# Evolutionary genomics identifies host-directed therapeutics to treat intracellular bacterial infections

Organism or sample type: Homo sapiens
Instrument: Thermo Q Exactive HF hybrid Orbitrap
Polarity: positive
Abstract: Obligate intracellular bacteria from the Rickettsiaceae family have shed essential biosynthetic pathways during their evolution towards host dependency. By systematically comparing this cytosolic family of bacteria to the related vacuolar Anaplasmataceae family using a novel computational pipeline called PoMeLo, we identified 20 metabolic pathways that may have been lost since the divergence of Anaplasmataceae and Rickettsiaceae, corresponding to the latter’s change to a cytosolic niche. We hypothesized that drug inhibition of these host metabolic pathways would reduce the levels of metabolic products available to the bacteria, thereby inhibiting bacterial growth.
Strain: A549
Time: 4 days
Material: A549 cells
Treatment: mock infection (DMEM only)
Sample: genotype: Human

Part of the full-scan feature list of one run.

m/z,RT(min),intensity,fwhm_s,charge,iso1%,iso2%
295.9949,1.31,1.0e6,2,-,-,-
254.9683,1.31,9.3e5,2,-,-,-
317.1893,1.31,8.7e5,2,-,-,-
339.1366,1.31,7.7e5,2,-,-,-
248.9772,1.31,7.7e5,2,-,-,-
462.8948,1.31,5.9e5,2,-,-,-
456.8594,1.31,5.7e5,2,-,-,-
249.9755,1.31,4.9e5,2,-,-,-
268.9830,1.31,4.6e5,2,-,-,-
530.8825,1.31,4.0e5,2,-,-,-
144.1019,1.31,2.9e5,6,-,-,-
468.8861,1.31,2.8e5,2,-,-,-
270.9833,1.31,2.7e5,2,-,-,-
141.1386,1.31,2.6e5,11,-,-,-
637.4682,1.31,2.3e5,2,-,-,-
454.8613,1.32,1.2e6,2,-,-,-
156.9859,1.32,8.7e5,2,-,-,-
387.2674,1.32,5.2e5,2,-,-,-
214.1017,1.32,5.1e5,4,-,-,-
373.8869,1.32,4.9e5,3,-,-,-
196.1547,1.32,4.7e5,3,-,-,-
115.9595,1.32,2.6e5,2,-,-,-
187.1329,1.32,5.1e5,2,-,-,-
400.8986,1.32,4.2e5,3,-,-,-
144.9755,1.32,3.4e5,4,-,-,-
157.1336,1.32,3.0e5,11,-,-,-
386.8740,1.33,1.3e6,3,-,-,-
303.1736,1.33,1.1e6,2,-,-,-
166.0498,1.33,7.0e5,2,-,-,-
117.1023,1.33,6.5e5,2,-,-,-
513.3222,1.33,4.8e5,2,2,53,-
196.1803,1.33,4.0e5,4,-,-,-
388.8717,1.33,4.0e5,3,-,-,-
96.0808,1.33,3.5e5,7,-,-,-
231.1590,1.33,3.0e5,3,-,-,-
110.0243,1.33,2.5e5,4,-,-,-
307.1321,1.34,2.5e5,2,-,-,-
320.8843,1.34,8.7e5,2,-,-,-
115.1230,1.34,4.4e5,3,-,-,-
214.0994,1.34,4.1e5,4,-,-,-
535.3352,1.34,3.8e5,2,-,-,-
308.8579,1.34,3.2e5,2,-,-,-
316.8910,1.34,3.0e5,2,-,-,-
397.7935,1.34,2.8e5,2,-,-,-
318.8865,1.35,2.0e6,3,-,-,-
227.1754,1.35,6.8e5,2,-,-,-
74.0601,1.35,5.9e5,2,-,-,-
255.0426,1.35,4.9e5,2,-,-,-
277.8601,1.35,3.7e5,2,-,-,-
354.7686,1.35,2.7e5,2,-,-,-
230.1750,1.36,2.9e6,2,-,-,-
212.1645,1.36,2.0e6,2,-,-,-
248.1604,1.36,1.4e6,2,-,-,-
172.0968,1.36,1.4e6,2,-,-,-
90.0550,1.36,1.2e6,2,-,-,-
267.1802,1.36,9.4e5,2,-,-,-
162.0761,1.36,7.7e5,4,-,-,-
275.2327,1.36,7.6e5,1,-,-,-
563.2651,1.36,3.5e5,2,-,-,-
206.1022,1.36,3.0e5,2,-,-,-
275.1421,1.36,2.9e5,2,-,-,-
189.1485,1.36,2.4e6,2,-,-,-
216.1594,1.36,2.3e6,1,-,-,-
198.1489,1.36,2.1e6,1,-,-,-
171.1380,1.36,1.8e6,2,-,-,-
284.0579,1.36,9.5e5,2,-,-,-
261.1267,1.36,7.3e5,2,-,-,-
202.1437,1.36,7.0e5,2,-,-,-
270.0423,1.36,7.0e5,2,-,-,-
247.1110,1.36,5.9e5,2,-,-,-
97.0648,1.36,4.9e5,2,-,-,-
101.0598,1.36,4.6e5,3,-,-,-
276.1443,1.36,4.5e5,2,-,-,-
234.1336,1.36,4.1e5,2,-,-,-
252.1441,1.36,4.0e5,1,-,-,-
262.1648,1.36,2.9e5,2,-,-,-
304.1759,1.36,2.9e5,3,-,-,-
183.1016,1.36,2.6e5,2,-,-,-
185.1172,1.36,2.5e5,2,-,-,-
348.2015,1.36,2.3e5,2,-,-,-
214.1053,1.36,2.3e5,4,-,-,-
320.1704,1.36,2.3e5,4,-,-,-
335.1271,1.37,2.3e6,2,-,-,-
288.1553,1.37,2.0e6,2,-,-,-
281.0953,1.37,1.9e6,2,-,-,-
238.1648,1.37,1.4e6,2,-,-,-
247.1288,1.37,1.1e6,2,-,-,-
116.0819,1.37,1.1e6,2,-,-,-
226.1648,1.37,1.0e6,2,-,-,-
182.1387,1.37,9.7e5,1,-,-,-
156.1019,1.37,8.8e5,2,-,-,-
174.1125,1.37,8.7e5,1,-,-,-
158.1175,1.37,7.2e5,3,-,-,-
102.0549,1.37,6.8e5,2,-,-,-
387.2238,1.37,6.2e5,2,-,-,-
126.0913,1.37,5.3e5,2,-,-,-
86.0600,1.37,4.9e5,3,-,-,-
115.0753,1.37,4.5e5,2,-,-,-
70.0652,1.37,3.8e5,9,-,-,-
171.1127,1.37,3.7e5,2,-,-,-
